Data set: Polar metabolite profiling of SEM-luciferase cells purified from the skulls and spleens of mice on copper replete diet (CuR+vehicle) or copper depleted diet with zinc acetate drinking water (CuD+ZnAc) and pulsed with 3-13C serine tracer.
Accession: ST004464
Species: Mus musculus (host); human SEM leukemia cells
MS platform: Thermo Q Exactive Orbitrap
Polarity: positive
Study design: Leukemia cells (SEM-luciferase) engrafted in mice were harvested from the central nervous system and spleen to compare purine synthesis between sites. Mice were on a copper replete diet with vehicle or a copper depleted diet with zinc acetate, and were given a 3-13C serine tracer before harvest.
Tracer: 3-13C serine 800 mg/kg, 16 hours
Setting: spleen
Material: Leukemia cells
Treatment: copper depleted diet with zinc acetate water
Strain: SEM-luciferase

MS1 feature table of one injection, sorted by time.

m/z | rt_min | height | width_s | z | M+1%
222.094 | 7.79 | 1.4e5 | 10 | - | -
198.075 | 7.79 | 1.3e5 | 13 | - | -
110.071 | 7.81 | 3.1e5 | 20 | - | -
233.060 | 7.81 | 2.9e5 | 39 | - | -
414.102 | 7.81 | 2.4e5 | 15 | - | -
117.075 | 7.81 | 2.3e5 | 15 | - | -
342.123 | 7.81 | 2.3e5 | 8 | - | -
160.180 | 7.81 | 2.2e5 | 18 | - | -
308.123 | 7.81 | 2.1e5 | 7 | - | -
387.070 | 7.81 | 2.1e5 | 23 | - | -
386.110 | 7.81 | 2.0e5 | 5 | - | -
233.042 | 7.81 | 1.9e5 | 22 | - | -
374.026 | 7.81 | 1.7e5 | 13 | - | -
151.096 | 7.81 | 1.6e5 | 18 | - | -
202.100 | 7.81 | 1.6e5 | 9 | - | -
178.070 | 7.81 | 1.5e5 | 8 | - | -
131.085 | 7.81 | 1.2e5 | 21 | - | -
396.373 | 7.83 | 4.3e5 | 17 | 1 | 36
153.090 | 7.83 | 3.7e5 | 13 | - | -
363.016 | 7.83 | 2.4e5 | 18 | - | -
335.023 | 7.83 | 2.2e5 | 22 | - | -
114.110 | 7.83 | 1.5e5 | 21 | - | -
283.166 | 7.83 | 1.3e5 | 20 | - | -
373.036 | 7.85 | 5.0e5 | 21 | - | -
117.113 | 7.85 | 4.9e5 | 14 | - | -
321.065 | 7.85 | 4.5e5 | 50 | - | -
89.107 | 7.85 | 3.4e5 | 36 | - | -
204.042 | 7.85 | 2.1e5 | 40 | - | -
168.157 | 7.85 | 2.0e5 | 340 | - | -
220.079 | 7.85 | 1.9e5 | 7 | - | -
187.069 | 7.85 | 1.9e5 | 15 | - | -
255.201 | 7.85 | 1.4e5 | 25 | - | -
371.023 | 7.85 | 1.3e5 | 15 | - | -
113.163 | 7.85 | 1.3e5 | 13 | - | -
267.188 | 7.85 | 1.2e5 | 13 | - | -
180.065 | 7.85 | 1.2e5 | 17 | - | -
226.119 | 7.87 | 3.5e5 | 17 | - | -
252.072 | 7.87 | 1.8e5 | 13 | - | -
182.080 | 7.87 | 1.6e5 | 59 | - | -
723.480 | 7.89 | 2.0e5 | 24 | - | -
388.235 | 7.89 | 1.7e5 | 24 | - | -
87.091 | 7.89 | 1.5e5 | 21 | - | -
156.101 | 7.89 | 1.3e5 | 20 | - | -
200.183 | 7.89 | 1.2e5 | 46 | - | -
431.055 | 7.91 | 3.1e5 | 26 | - | -
435.194 | 7.91 | 2.7e5 | 16 | - | -
443.279 | 7.91 | 2.5e5 | 17 | - | -
426.346 | 7.91 | 2.4e5 | 16 | - | -
173.200 | 7.91 | 2.2e5 | 74 | - | -
708.482 | 7.91 | 2.1e5 | 14 | - | -
429.264 | 7.91 | 2.1e5 | 17 | - | -
461.332 | 7.91 | 1.8e5 | 20 | - | -
752.484 | 7.91 | 1.6e5 | 40 | - | -
174.997 | 7.91 | 1.5e5 | 13 | - | -
104.103 | 7.91 | 1.5e5 | 9 | - | -
577.380 | 7.91 | 1.4e5 | 31 | - | -
514.088 | 7.91 | 1.4e5 | 16 | - | -
512.383 | 7.91 | 1.3e5 | 12 | - | -
353.308 | 7.91 | 1.3e5 | 12 | - | -
370.313 | 7.91 | 1.2e5 | 12 | - | -
142.086 | 7.91 | 1.2e5 | 9 | - | -
112.095 | 7.91 | 1.2e5 | 12 | - | -
178.158 | 7.91 | 1.2e5 | 6 | - | -
428.360 | 7.93 | 4.6e5 | 17 | - | -
145.169 | 7.93 | 4.1e5 | 23 | - | -
98.096 | 7.93 | 2.3e5 | 115 | - | -
301.959 | 7.93 | 2.2e5 | 13 | - | -
273.246 | 7.93 | 2.1e5 | 15 | - | -
101.115 | 7.93 | 1.5e5 | 22 | - | -
104.110 | 7.93 | 1.2e5 | 7 | - | -
345.062 | 7.93 | 1.2e5 | 16 | - | -
247.082 | 7.93 | 1.2e5 | 16 | - | -
188.127 | 7.93 | 9.8e4 | 14 | - | -
230.171 | 7.93 | 9.7e4 | 7 | - | -
116.107 | 7.94 | 3.6e5 | 90 | - | -
431.359 | 7.94 | 3.3e5 | 16 | - | -
176.139 | 7.94 | 3.1e5 | 14 | - | -
518.224 | 7.94 | 2.9e5 | 21 | - | -
844.408 | 7.94 | 2.2e5 | 14 | - | -
309.029 | 7.94 | 1.8e5 | 12 | - | -
396.178 | 7.94 | 1.7e5 | 31 | - | -
442.338 | 7.94 | 1.7e5 | 12 | - | -
214.226 | 7.94 | 1.7e5 | 51 | - | -
245.188 | 7.94 | 1.7e5 | 39 | - | -
144.157 | 7.94 | 1.6e5 | 23 | - | -
313.132 | 7.94 | 1.6e5 | 40 | - | -
401.047 | 7.94 | 1.5e5 | 25 | - | -
146.092 | 7.94 | 1.5e5 | 14 | - | -
163.132 | 7.94 | 1.4e5 | 15 | - | -
182.032 | 7.94 | 1.4e5 | 9 | - | -
231.043 | 7.94 | 1.3e5 | 9 | - | -
234.144 | 7.94 | 1.2e5 | 9 | - | -
193.001 | 7.94 | 1.0e5 | 10 | - | -
83.085 | 7.94 | 9.0e4 | 8 | - | -
251.179 | 7.96 | 1.6e5 | 23 | - | -
247.160 | 7.96 | 1.6e5 | 25 | - | -
157.169 | 7.96 | 1.5e5 | 33 | - | -
280.153 | 7.96 | 1.4e5 | 24 | - | -
424.342 | 7.96 | 1.3e5 | 12 | - | -
237.192 | 7.96 | 1.3e5 | 17 | - | -
